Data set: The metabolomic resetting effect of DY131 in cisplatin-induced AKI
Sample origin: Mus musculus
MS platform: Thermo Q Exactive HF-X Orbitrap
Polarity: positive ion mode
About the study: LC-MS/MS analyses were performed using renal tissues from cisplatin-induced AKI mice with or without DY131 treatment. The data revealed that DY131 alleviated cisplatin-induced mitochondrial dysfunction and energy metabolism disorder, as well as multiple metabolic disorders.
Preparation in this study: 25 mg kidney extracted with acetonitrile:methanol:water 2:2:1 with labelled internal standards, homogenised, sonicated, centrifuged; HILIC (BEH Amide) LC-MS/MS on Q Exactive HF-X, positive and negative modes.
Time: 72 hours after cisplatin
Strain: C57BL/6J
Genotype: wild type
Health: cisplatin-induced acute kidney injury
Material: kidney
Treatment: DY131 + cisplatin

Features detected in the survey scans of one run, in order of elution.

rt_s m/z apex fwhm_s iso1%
454 587.3 9.3e4 4 -
454 427.0 6.8e4 4 -
454 405.0 6.2e4 4 -
454 391.0 5.5e4 7 -
454 306.1 4.6e4 5 -
454 807.2 3.5e4 3 -
454 211.0 3.5e4 7 -
454 369.0 3.5e4 7 -
454 536.2 2.3e4 21 -
454 383.0 2.0e4 5 -
454 318.1 1.9e4 6 -
454 438.2 1.9e4 6 -
454 273.0 1.7e4 9 -
455 310.1 1.1e5 13 -
455 353.1 4.9e4 10 -
455 546.2 4.3e4 5 -
455 279.0 2.7e4 7 -
455 189.0 1.6e4 13 -
455 309.2 1.5e4 8 -
456 261.1 3.0e5 4 -
456 217.0 3.8e4 13 -
456 336.1 2.9e4 16 -
456 220.1 1.3e4 8 -
457 266.0 1.5e5 8 -
457 361.1 1.0e5 6 -
457 364.1 7.0e4 7 -
457 179.1 1.7e4 26 -
458 182.1 2.1e5 5 -
458 196.0 6.3e4 20 -
458 409.2 2.6e4 6 -
458 335.1 1.3e5 4 -
458 108.1 8.3e4 63 -
458 181.2 2.8e4 29 -
458 326.2 2.4e4 6 -
459 288.2 1.5e5 7 -
459 842.1 2.5e4 10 -
460 253.0 6.8e4 5 -
460 233.1 5.0e4 9 -
460 80.0 3.1e4 6 -
460 375.1 2.7e4 8 -
460 198.0 1.6e4 8 -
461 246.1 1.3e5 5 -
461 325.0 8.6e4 5 -
461 287.1 4.7e4 8 -
462 319.1 2.0e5 6 11
462 302.1 1.9e5 5 13
462 284.1 1.8e5 5 -
462 420.2 1.7e5 5 -
462 341.1 6.2e4 5 -
462 234.1 5.2e4 12 -
462 280.2 1.5e4 9 -
462 218.1 1.3e4 16 -
463 363.1 1.3e5 6 -
463 265.0 8.3e4 5 -
463 282.1 5.9e4 6 -
463 568.2 5.8e4 6 -
463 268.1 5.1e4 7 -
463 423.0 4.1e4 7 -
463 200.1 3.2e4 9 -
463 177.1 3.1e4 24 -
463 308.1 2.4e4 9 -
463 340.0 1.7e4 5 -
464 212.0 2.1e5 5 -
464 511.1 8.3e4 4 -
464 210.0 6.1e4 12 -
464 465.1 2.1e4 7 -
465 138.1 2.4e5 8 -
465 202.1 1.5e5 5 -
465 300.1 1.3e5 4 -
465 192.0 9.6e4 8 -
465 256.3 5.8e4 14 -
465 213.0 5.8e4 4 -
465 273.1 5.7e4 5 -
465 209.2 4.2e4 9 -
465 328.2 3.2e4 21 -
465 302.2 2.7e4 12 -
465 81.0 2.4e4 20 -
465 230.1 1.5e4 24 -
466 186.1 3.9e5 6 -
466 144.1 1.8e5 7 -
466 390.2 3.1e4 5 -
466 232.1 2.0e4 10 -
466 72.0 1.1e4 11 -
467 288.2 1.4e5 5 -
467 380.1 1.1e5 5 -
467 322.0 7.9e4 4 -
467 396.1 4.7e4 4 -
467 584.1 4.5e4 6 -
467 697.1 3.5e4 4 -
467 387.0 3.0e4 4 -
467 374.2 2.8e4 7 -
467 119.1 1.8e4 43 -
467 292.2 1.2e4 7 -
468 143.1 1.9e5 12 -
468 371.0 1.0e5 6 -
468 664.2 9.0e4 5 27
468 228.0 5.9e4 9 -
468 478.1 4.3e4 10 -
468 227.2 3.4e4 21 -
468 324.2 3.1e4 6 -
